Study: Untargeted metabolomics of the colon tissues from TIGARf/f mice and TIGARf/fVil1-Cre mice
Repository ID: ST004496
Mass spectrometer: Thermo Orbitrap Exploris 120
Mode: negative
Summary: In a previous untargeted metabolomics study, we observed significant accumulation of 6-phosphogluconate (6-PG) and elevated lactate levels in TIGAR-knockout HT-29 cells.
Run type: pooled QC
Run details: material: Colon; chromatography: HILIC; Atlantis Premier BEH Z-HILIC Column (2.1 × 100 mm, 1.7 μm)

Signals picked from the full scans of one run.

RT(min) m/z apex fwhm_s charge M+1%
3.36 114.9195 7.8e5 18 - -
3.36 203.0823 6.3e5 14 - -
3.37 182.0751 2.5e6 12 - -
3.37 163.0612 2.0e6 2 - -
3.37 217.0419 6.8e5 5 - -
3.37 303.2330 9.0e5 25 1 30
3.38 114.0561 3.1e6 4 - -
3.38 164.0717 7.5e5 22 - -
3.38 309.1000 4.8e5 3 - -
3.39 163.0805 1.7e6 2 - -
3.39 277.0678 8.4e5 8 - -
3.40 163.0612 2.6e6 2 - -
3.40 173.0568 2.4e6 3 1 7
3.40 360.0709 1.1e6 5 - -
3.40 352.1415 1.0e6 4 - -
3.40 87.0564 4.4e5 2 - -
3.40 128.8922 2.1e6 5 - -
3.40 100.0768 2.3e6 2 - -
3.40 244.0939 1.1e6 3 - -
3.40 521.9833 8.2e5 25 - -
3.41 129.0194 4.7e6 2 - -
3.41 232.9247 4.2e5 9 - -
3.41 135.0313 2.0e6 19 - -
3.41 279.2330 1.1e6 28 - -
3.42 181.0720 4.7e6 1 - -
3.42 82.0298 1.9e6 8 - -
3.42 114.9207 1.2e6 18 - -
3.42 231.0986 8.9e5 5 - -
3.42 350.1258 8.4e5 3 - -
3.42 223.0087 7.3e5 4 - -
3.42 258.1096 5.7e5 4 - -
3.42 163.0743 5.5e5 3 - -
3.42 266.0509 4.7e6 5 - -
3.42 221.0667 3.6e6 4 1 10
3.42 185.0220 2.3e6 1 - -
3.42 96.9696 2.0e6 5 - -
3.42 319.0066 1.6e6 5 - -
3.42 386.1200 9.9e5 4 1 18
3.42 321.0036 6.3e5 5 - -
3.42 221.0529 5.9e5 4 - -
3.42 146.8668 5.7e5 14 - -
3.42 220.0233 5.1e5 4 - -
3.42 154.9474 5.1e5 9 - -
3.42 282.0335 4.8e5 4 - -
3.43 188.0736 2.1e6 5 - -
3.43 283.0299 1.7e6 5 - -
3.43 204.0333 8.4e5 3 - -
3.43 172.0979 5.9e5 5 - -
3.43 114.0561 3.3e6 2 - -
3.43 145.0619 1.3e6 4 - -
3.43 253.9736 7.7e5 4 - -
3.43 367.1049 4.7e5 4 - -
3.44 100.0768 4.8e6 2 1 6
3.44 160.8420 3.3e6 4 - -
3.44 101.0244 2.8e6 7 - -
3.44 179.0561 1.8e6 5 - -
3.44 199.8050 1.8e6 6 - -
3.44 135.8948 1.7e6 6 1 9
3.44 131.0350 1.6e6 10 - -
3.44 277.0736 1.4e6 4 - -
3.44 265.0545 1.2e6 5 - -
3.44 317.0645 9.8e5 9 - -
3.44 98.0611 9.2e5 5 - -
3.44 289.0696 9.2e5 4 - -
3.44 169.8315 7.9e5 6 - -
3.44 155.8656 7.4e5 7 - -
3.44 158.9391 7.2e5 8 - -
3.44 184.0465 6.9e5 3 - -
3.44 180.0336 6.6e5 4 - -
3.44 118.0510 5.5e5 7 - -
3.44 330.1308 5.5e5 5 - -
3.44 284.0776 5.3e5 2 - -
3.44 196.0285 5.2e5 4 - -
3.44 187.0770 4.8e5 6 - -
3.44 267.0544 4.6e5 2 - -
3.44 248.0598 4.5e5 4 - -
3.44 379.0271 4.5e5 4 - -
3.44 217.9969 4.3e5 4 - -
3.44 191.0197 4.0e6 3 - -
3.44 162.8391 3.5e6 23 - -
3.44 144.0667 3.5e6 4 1 7
3.44 99.0088 2.9e6 7 - -
3.44 283.1412 2.5e6 3 1 18
3.44 87.0087 2.3e6 9 - -
3.44 126.0197 2.3e6 5 - -
3.44 343.0504 2.2e6 9 - -
3.44 195.8108 2.2e6 7 - -
3.44 130.0874 1.3e6 19 - -
3.44 110.9758 1.3e6 2 - -
3.44 404.1325 1.1e6 3 - -
3.44 110.9852 9.4e5 1 - -
3.44 197.0316 8.0e5 4 - -
3.44 245.1143 7.7e5 5 - -
3.44 118.0874 6.9e5 4 - -
3.44 141.0169 6.8e5 6 - -
3.44 208.9346 6.6e5 5 - -
3.44 173.0263 5.5e5 2 - -
3.44 379.0684 5.3e5 3 - -
3.44 406.1295 5.1e5 3 - -
3.44 315.1562 5.1e5 4 - -
3.44 218.0332 4.9e5 4 - -
3.44 177.0405 4.8e5 4 - -
3.44 201.8020 4.8e5 4 - -
3.44 246.0791 4.7e5 3 - -
3.44 174.0408 4.2e5 2 - -
3.45 212.0234 3.8e6 3 1 8
3.45 197.8078 2.8e6 2 - -
3.45 194.0492 1.7e6 4 - -
3.45 263.0580 6.6e5 3 - -
3.45 173.0932 6.5e5 4 - -
3.45 342.0540 5.8e5 9 - -
3.45 169.8337 4.1e5 3 - -
3.45 116.0353 2.1e6 5 - -
3.45 111.0200 4.2e6 1 - -
3.45 78.9590 1.5e6 9 - -
3.45 110.9853 1.0e6 2 - -
3.46 322.1144 2.6e6 4 - -
3.46 199.0724 2.3e6 5 - -
3.46 167.0132 2.0e6 2 - -
3.46 319.0801 1.1e6 7 - -
3.46 242.9681 9.8e5 3 - -
3.46 82.9610 6.5e5 6 - -
3.46 218.0839 5.4e5 2 - -
3.46 149.0456 4.5e6 2 - -
3.46 124.0074 2.5e6 2 - -
3.46 224.0403 8.1e5 2 - -
3.46 204.0684 4.7e5 2 - -
3.47 99.9258 6.2e5 5 - -
3.48 169.0618 2.0e6 3 - -
3.48 127.0513 1.7e6 4 - -
3.48 142.0510 1.0e6 8 - -
3.48 87.0087 1.5e6 1 - -
3.49 132.8679 4.4e6 2 - -
3.49 145.0619 2.7e6 6 1 8
3.49 467.1920 2.4e6 5 1 32
3.49 362.0938 5.9e5 6 - -
3.49 256.0592 4.6e5 5 - -
3.49 134.8649 2.6e6 5 - -
3.49 135.8948 1.3e6 2 - -
3.49 125.0721 6.1e5 4 - -
3.50 87.0087 2.0e6 2 - -
3.50 134.8661 1.4e6 18 - -
3.50 173.0568 2.7e6 4 1 7
3.50 203.0674 1.9e6 5 - -
3.50 117.0194 1.5e6 8 - -
3.50 363.0872 1.3e6 10 - -
3.50 337.0447 9.4e5 5 1 23
3.50 366.1036 8.4e5 5 - -
3.50 361.0901 3.8e6 9 - -
3.50 243.0623 3.5e6 4 1 11
3.50 158.0459 1.7e6 4 1 11
3.50 198.9543 1.4e6 8 - -
3.50 87.0564 4.2e5 3 - -
3.50 347.0352 4.2e5 2 - -
3.51 276.9316 8.8e5 7 - -
3.51 74.0247 3.4e6 2 - -
3.51 288.0555 2.7e6 3 1 13
3.51 101.0244 2.5e6 3 - -
3.51 391.0253 6.6e5 3 - -
3.51 105.0193 6.5e5 2 - -
3.51 166.9838 4.5e5 4 - -
3.52 173.0091 2.3e6 4 1 13
3.52 116.0353 4.8e6 3 1 6
3.52 71.0138 3.0e6 11 - -
3.52 73.0295 1.3e6 12 - -
3.52 151.0262 1.2e6 13 - -
3.52 246.1096 1.2e6 3 - -
3.52 546.1595 7.0e5 4 1 27
3.52 225.0881 5.8e5 3 - -
3.52 241.0014 5.1e5 3 - -
3.52 132.0667 4.3e5 4 - -
3.53 167.8344 4.8e6 4 - -
3.53 101.0244 3.7e6 2 - -
3.53 197.8079 2.5e6 5 - -
3.53 266.9986 2.5e6 2 - -
3.53 112.9225 2.2e6 3 - -
3.53 221.0667 2.0e6 3 - -
3.53 85.0295 2.0e6 12 - -
3.53 147.0299 1.7e6 4 - -
3.53 156.9123 1.4e6 18 - -
3.53 96.9221 1.2e6 20 - -
3.53 115.0037 1.1e6 5 - -
3.53 217.1194 1.1e6 3 - -
3.53 306.0766 1.0e6 9 - -
3.53 132.9002 9.4e5 13 - -
3.53 130.0510 9.0e5 4 - -
3.53 157.9082 8.5e5 4 - -
3.53 203.1037 7.6e5 2 - -
3.53 266.0022 6.7e5 2 - -
3.53 84.0455 6.7e5 4 - -
3.53 82.9541 6.2e5 6 - -
3.53 72.0455 6.2e5 4 - -
3.53 221.0530 6.2e5 2 - -
3.53 189.0212 5.4e5 2 - -
3.53 134.0473 5.4e5 9 - -
3.53 165.0404 5.0e5 9 - -
3.53 319.0615 5.0e5 3 - -
3.53 403.1203 4.7e5 2 - -
3.53 208.8453 4.7e5 4 - -
3.53 427.1261 4.6e5 4 - -
3.53 429.1260 4.5e5 3 - -
3.53 359.0745 4.5e5 8 - -
3.53 225.0551 4.2e5 2 - -
3.53 187.1088 1.5e6 2 - -
3.53 204.0877 1.3e6 3 - -
3.53 340.1032 1.1e6 3 - -
3.53 83.0138 9.3e5 3 - -
3.53 465.1028 8.1e5 4 1 20
3.53 112.9880 7.5e5 4 - -
3.53 326.0518 6.5e5 3 - -
3.53 105.0079 5.6e5 2 - -
3.53 367.1049 5.5e5 2 - -
3.53 289.0373 5.2e5 4 - -
3.53 386.1199 4.8e5 3 - -
3.53 184.0728 4.2e5 2 - -
3.53 150.8866 4.2e5 3 - -
3.54 99.0088 3.9e6 1 - -
3.54 266.8039 9.5e5 2 - -
3.54 337.0949 8.1e5 4 - -
3.54 350.0771 6.5e5 2 - -
3.54 404.1138 6.3e5 3 - -
3.54 295.1299 6.3e5 7 - -
3.54 137.8919 6.1e5 14 - -
3.54 191.0197 5.0e6 4 1 8
3.54 173.0091 3.9e6 2 - -
3.54 179.0561 3.8e6 2 1 7
3.54 71.0139 3.2e6 1 - -
3.54 87.0087 2.9e6 2 - -
3.54 261.0423 2.4e6 2 1 12
3.54 351.0735 2.3e6 2 1 18
3.54 105.0193 2.3e6 2 - -
3.54 335.0428 2.3e6 2 1 12
3.54 402.1168 2.3e6 3 - -
3.54 133.0143 2.1e6 5 - -
3.54 135.8948 2.0e6 2 - -
3.54 145.0143 2.0e6 5 - -
3.54 231.0986 1.4e6 3 - -
3.54 268.8009 1.3e6 3 - -
3.54 194.9059 1.3e6 3 - -
3.54 75.0088 1.2e6 13 - -
3.54 277.0736 1.2e6 3 - -
3.54 98.0248 1.2e6 4 - -
3.54 217.0525 1.0e6 2 - -
3.54 411.0948 9.8e5 2 - -
3.54 294.9935 9.4e5 4 - -
3.54 104.0353 9.1e5 4 - -
3.54 270.7980 9.0e5 3 - -
3.54 116.9286 9.0e5 8 - -
3.54 161.0092 8.5e5 3 - -
3.54 363.0371 7.8e5 2 - -
3.54 309.0455 7.8e5 2 - -
3.54 260.0460 7.5e5 2 - -
3.54 244.0938 7.5e5 3 - -
3.54 208.9859 6.9e5 5 - -
3.54 175.0248 6.6e5 2 - -
3.54 379.0684 6.5e5 3 - -
3.54 126.9051 6.4e5 3 - -
3.54 359.1242 6.2e5 2 - -
3.54 210.8423 6.1e5 3 - -
3.54 203.0369 5.7e5 3 - -
3.54 293.0686 5.7e5 2 - -
3.54 152.8837 5.4e5 3 - -
3.54 334.0464 5.1e5 2 - -
3.54 274.1119 5.1e5 2 - -
3.54 272.7951 4.4e5 2 - -
3.54 85.0043 1.0e6 15 - -
3.54 283.2643 8.0e5 13 1 24
3.54 277.0374 8.0e5 2 - -
3.54 304.1151 4.1e5 2 - -
3.55 112.9225 2.2e6 3 - -
3.55 112.9881 6.2e5 1 - -
3.56 105.0194 3.0e6 5 - -
3.56 153.8686 9.2e5 7 - -
3.56 429.1357 5.2e5 2 - -
3.56 114.0561 2.5e6 5 - -
3.56 102.0561 2.2e6 3 1 6
3.56 146.9660 1.0e6 1 - -
3.56 112.0517 6.6e5 5 - -
3.57 168.9894 1.1e6 4 - -
3.58 195.8108 1.7e6 1 - -
3.58 88.0404 1.0e6 1 - -
3.58 187.9812 7.3e5 2 - -
3.58 248.0024 9.2e5 5 - -
3.58 302.0729 7.6e5 4 - -
3.59 141.0170 3.2e6 3 - -
3.59 92.9281 1.0e6 2 - -
3.59 119.9470 9.4e5 3 - -
3.59 164.0717 5.0e5 6 - -
3.59 187.9813 6.8e5 3 - -
3.60 111.0200 1.6e6 2 - -
3.60 112.9225 1.3e6 4 - -
3.60 119.9471 8.1e5 1 - -
3.60 191.0197 5.5e5 2 - -
3.60 141.0170 3.5e6 1 - -
3.61 111.0200 2.2e6 1 - -
3.61 146.9660 1.8e6 4 - -
3.61 88.0404 9.5e5 5 - -
3.61 173.0091 9.4e5 3 - -
3.61 99.0088 8.3e5 3 - -
3.61 119.9470 7.3e5 2 - -
3.62 217.0030 5.2e5 9 - -
3.63 99.0088 7.5e5 1 - -
3.63 132.8679 4.4e5 5 - -
3.63 185.0220 5.0e5 9 - -
3.64 103.0037 3.9e6 1 - -
3.64 114.0561 1.9e6 1 - -
3.64 287.0521 1.2e6 3 1 12
3.64 142.9986 1.1e6 3 1 7
3.64 168.9894 1.1e6 1 - -
3.64 73.0295 5.5e5 3 - -
3.64 135.0313 7.8e5 4 - -
3.65 163.0248 3.1e6 4 - -
3.65 105.0193 2.5e6 2 - -
3.65 85.0043 1.2e6 3 - -
3.65 367.1048 1.1e6 1 1 13
3.65 201.0255 9.2e5 10 - -
3.65 112.9856 6.7e5 2 - -
3.65 90.0278 1.2e6 5 - -
3.65 83.0251 1.1e6 8 1 4
3.65 75.0088 8.1e5 4 - -
3.65 269.0878 4.3e5 1 - -
3.66 74.0248 5.8e5 4 - -
3.66 161.0455 5.0e5 2 - -
3.66 134.0472 4.5e5 5 - -
3.66 187.1088 1.8e6 2 1 7
3.66 217.1194 1.2e6 2 1 10
3.66 71.0139 1.1e6 1 - -
3.66 116.0717 8.6e5 5 - -
3.66 181.0718 7.8e5 1 - -
3.66 113.0245 6.5e5 2 1 8
3.67 510.1828 8.0e5 1 1 21
3.67 195.0445 5.0e5 2 - -
3.67 320.9971 4.1e5 2 1 9
3.68 112.9225 9.0e5 6 - -
3.68 130.0874 7.5e5 4 - -
3.69 434.9476 2.2e6 6 - -
3.69 88.0404 1.1e6 5 - -
3.69 132.9464 1.0e6 2 - -
3.70 158.9949 9.7e5 2 - -
3.70 132.9465 1.6e6 2 - -
3.71 730.8770 4.8e5 5 1 26
3.71 532.9248 1.4e6 13 1 19
3.71 187.0014 1.3e6 6 - -
3.71 728.8790 1.1e6 11 - -
3.71 426.8771 9.0e5 6 - -
3.72 158.9949 1.3e6 1 - -
3.72 156.9866 9.9e5 2 - -
3.72 622.8313 6.8e5 6 - -
3.72 134.9434 6.3e5 5 - -
3.72 526.8519 4.7e5 3 - -
3.72 230.9234 4.2e5 6 - -
3.72 676.8862 4.2e5 3 - -
3.72 820.7831 4.1e5 4 - -
3.72 156.9846 4.1e5 5 - -
3.72 132.9464 1.9e6 3 - -
3.72 382.9550 5.7e5 6 - -
3.73 826.8559 6.7e5 10 - -
3.73 428.8746 5.8e5 5 - -
3.73 720.8085 5.6e5 7 - -
3.73 159.9654 4.1e5 7 - -
3.73 328.9005 1.4e6 5 1 11
3.73 624.8288 4.9e5 6 - -
3.74 730.8371 4.1e5 5 - -
3.74 142.9752 8.8e5 4 - -
3.74 652.8707 5.2e5 4 - -
3.75 82.7619 1.4e6 3 - -
3.75 524.8542 6.4e5 6 - -
3.75 1040.2842 5.4e5 4 - -
3.75 748.8488 3.7e6 5 1 21
3.75 453.9228 3.0e6 5 - -
3.75 356.9405 2.0e6 5 1 16
3.75 201.0710 1.5e6 5 - -
3.75 338.9285 9.0e5 5 - -
3.75 1041.7848 8.4e5 5 - -
3.75 436.9058 7.4e5 5 - -
3.75 257.9694 6.3e5 5 - -
3.75 632.8602 5.7e5 5 - -
3.75 534.8831 5.4e5 3 - -
3.76 846.8261 3.1e6 5 - -
3.76 454.9171 2.5e6 6 - -
3.76 945.8069 5.9e5 4 - -
3.76 256.9722 4.8e5 4 - -
3.76 480.9321 4.2e5 7 - -
3.76 1038.7832 3.9e6 5 1 42
3.76 71.8755 2.8e6 5 - -
3.76 72.0975 1.2e6 5 - -
3.76 142.9752 9.0e5 3 - -
3.76 82.9840 8.3e5 5 - -
3.76 93.6484 8.1e5 5 - -
3.76 989.7951 6.5e5 2 1 67
3.76 848.8254 5.7e5 4 - -
3.76 335.9297 5.2e5 5 - -
3.76 991.2960 5.1e5 2 2 94
3.76 634.8584 4.1e5 2 - -
3.77 132.9464 1.2e6 3 - -
3.77 433.9061 5.4e5 3 - -
3.77 650.8715 4.1e6 5 1 19
3.77 944.8033 1.9e6 5 - -
3.77 1042.7803 9.0e5 5 - -
3.77 139.9756 8.3e5 5 - -
